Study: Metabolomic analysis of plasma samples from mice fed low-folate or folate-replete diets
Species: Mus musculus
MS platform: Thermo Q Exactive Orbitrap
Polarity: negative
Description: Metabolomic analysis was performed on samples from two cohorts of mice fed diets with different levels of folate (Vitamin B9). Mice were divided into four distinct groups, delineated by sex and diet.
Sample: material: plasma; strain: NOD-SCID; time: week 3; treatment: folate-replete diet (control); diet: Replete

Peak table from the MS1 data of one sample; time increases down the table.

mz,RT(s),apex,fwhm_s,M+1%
356.268,103,1.6e5,16,-
94.180,103,1.5e5,25,-
91.178,103,9.2e4,16,-
471.349,104,3.7e5,20,-
293.213,104,3.6e5,16,-
766.545,104,3.5e5,21,-
330.174,104,2.6e5,11,-
517.391,104,2.5e5,11,-
444.321,104,2.3e5,15,-
750.551,104,2.0e5,16,-
309.174,104,1.8e5,11,-
467.375,104,1.6e5,14,-
447.135,105,3.6e5,14,-
507.274,105,3.5e5,18,-
281.123,105,2.9e5,11,-
128.997,105,2.6e5,239,-
482.240,105,2.3e5,20,-
742.543,105,2.2e5,21,-
230.160,105,2.1e5,13,-
448.352,105,2.1e5,18,-
784.591,105,2.0e5,16,-
439.274,105,2.0e5,31,-
489.360,105,1.6e5,13,-
71.013,105,1.4e5,13,-
419.318,106,3.7e5,15,-
610.376,106,3.4e5,23,-
208.147,106,3.0e5,10,-
461.328,106,2.8e5,17,-
393.302,106,2.5e5,14,-
254.250,106,2.4e5,23,-
507.253,106,2.3e5,18,-
435.312,106,2.1e5,10,-
465.359,106,2.1e5,18,-
315.255,106,1.9e5,15,-
420.321,106,1.7e5,8,-
377.270,106,1.4e5,10,-
136.863,106,1.3e5,38,-
235.171,108,3.7e5,18,-
492.310,108,3.4e5,28,-
239.060,108,3.2e5,14,-
469.366,108,2.9e5,13,-
319.229,108,2.9e5,13,-
252.205,108,2.6e5,13,-
515.305,108,2.6e5,11,-
210.163,108,2.4e5,11,-
300.263,108,2.0e5,17,-
236.106,108,1.9e5,15,-
598.375,108,1.9e5,23,-
217.171,108,1.6e5,10,-
207.139,108,1.5e5,18,-
792.544,108,1.5e5,18,-
341.270,108,1.3e5,10,-
463.344,109,3.9e5,15,46
389.271,109,3.0e5,25,-
411.243,109,2.8e5,25,-
196.147,109,2.5e5,13,-
205.160,109,2.4e5,21,-
508.259,109,2.2e5,10,-
125.900,109,2.2e5,21,-
540.331,109,1.9e5,21,-
254.177,109,1.8e5,6,-
491.375,109,1.5e5,17,-
571.347,109,1.5e5,18,-
473.270,109,1.4e5,11,-
125.001,109,1.1e5,23,-
566.328,110,3.5e5,24,-
484.259,110,3.4e5,18,51
265.181,110,2.9e5,9,-
328.163,110,2.5e5,11,-
247.171,110,1.9e5,11,-
301.228,110,1.8e5,13,-
459.312,110,1.6e5,11,-
611.380,110,1.6e5,17,-
188.097,110,1.6e5,11,-
504.309,110,1.5e5,18,-
78.959,110,1.5e5,22,-
539.232,110,1.4e5,6,-
188.132,110,1.2e5,10,-
481.314,111,3.7e5,23,-
132.868,111,3.5e5,39,-
520.342,111,3.4e5,24,-
550.316,111,3.0e5,21,-
251.166,111,2.9e5,10,-
269.140,111,2.8e5,9,-
377.201,111,2.7e5,9,-
904.574,111,2.1e5,16,-
240.161,111,2.0e5,8,-
501.301,111,1.9e5,10,-
603.465,111,1.8e5,14,-
361.239,111,1.7e5,11,-
407.281,111,1.6e5,10,-
433.296,111,1.4e5,10,-
257.213,111,1.3e5,8,-
181.124,112,1.7e5,10,-
956.607,112,1.3e5,14,-
574.317,112,1.3e5,20,-
554.349,112,1.3e5,17,-
227.166,112,1.3e5,16,-
383.282,112,1.1e5,7,-
601.449,112,8.6e4,6,-
363.255,113,2.7e5,11,-
182.131,113,1.8e5,8,-
226.182,113,1.7e5,23,-
503.301,113,1.6e5,16,-
305.049,113,1.5e5,7,-
255.197,113,1.2e5,7,-
447.289,113,1.2e5,12,-
542.347,113,1.1e5,17,-
488.279,114,3.9e5,24,-
468.250,114,3.7e5,21,-
578.312,114,3.6e5,21,35
458.240,114,3.5e5,23,-
125.900,114,2.7e5,16,-
327.255,114,1.8e5,10,-
349.239,114,1.7e5,13,-
874.619,114,1.7e5,32,-
455.220,114,1.7e5,16,-
149.010,114,1.6e5,8,-
952.576,114,1.6e5,16,-
264.161,114,1.4e5,21,-
465.283,114,1.3e5,20,-
568.328,114,1.3e5,17,-
180.019,116,3.5e5,24,-
337.239,116,3.3e5,13,-
928.574,116,2.6e5,15,-
251.129,116,2.3e5,10,-
462.274,116,2.1e5,23,-
556.283,116,1.7e5,9,-
381.205,116,1.6e5,22,-
270.172,116,1.6e5,13,-
794.560,116,1.2e5,23,-
521.346,116,1.2e5,16,-
608.358,117,3.8e5,23,40
479.298,117,3.0e5,21,-
211.134,117,2.8e5,12,-
335.223,117,2.6e5,13,-
179.092,117,2.6e5,8,-
254.149,117,2.0e5,12,-
490.295,117,1.9e5,28,-
168.116,117,1.6e5,9,-
365.140,117,1.5e5,9,-
163.124,117,1.3e5,8,-
531.301,117,1.3e5,10,-
449.328,118,2.0e5,16,-
149.097,118,1.9e5,17,-
410.202,118,1.4e5,10,-
942.592,118,9.2e4,10,-
528.294,119,2.7e5,9,-
224.130,119,2.6e5,9,-
156.116,119,2.2e5,8,-
177.093,119,1.9e5,10,-
431.220,119,1.7e5,18,-
930.587,119,1.4e5,16,-
369.157,119,1.3e5,8,-
94.069,119,1.3e5,7,-
386.202,119,1.3e5,8,-
493.314,119,1.2e5,17,-
750.551,119,7.3e4,9,-
221.082,120,3.8e5,7,-
325.239,120,3.0e5,9,-
121.102,120,2.7e5,8,-
231.160,120,1.9e5,8,-
323.224,120,1.9e5,9,-
321.208,120,1.8e5,9,-
162.116,120,1.7e5,8,-
256.192,120,1.5e5,10,-
201.114,120,1.3e5,15,-
542.310,120,1.2e5,14,-
492.250,120,1.2e5,16,-
258.036,120,7.1e4,7,-
333.208,121,2.1e5,9,-
277.145,121,1.4e5,19,-
355.250,121,1.3e5,10,-
850.614,121,1.1e5,19,-
384.186,122,3.4e5,9,-
203.129,122,1.9e5,9,-
229.145,122,1.5e5,16,-
370.219,122,1.2e5,15,-
489.283,122,1.0e5,12,-
323.162,122,9.8e4,6,-
170.119,122,9.6e4,14,-
79.957,122,8.7e4,20,-
163.062,122,8.6e4,7,-
187.089,124,3.8e5,8,-
363.219,124,2.5e5,12,-
512.269,124,2.4e5,16,-
741.447,124,1.3e5,14,-
109.041,124,8.4e4,81,-
154.100,125,3.0e5,9,-
321.193,125,2.1e5,8,-
425.232,125,2.1e5,16,-
225.150,125,1.6e5,10,-
299.224,125,1.5e5,7,-
329.144,125,1.2e5,7,-
469.254,125,9.7e4,6,-
680.388,125,9.4e4,8,-
583.258,126,2.9e5,12,-
347.154,126,1.5e5,18,-
874.679,126,7.6e4,48,-
673.485,126,7.3e4,13,-
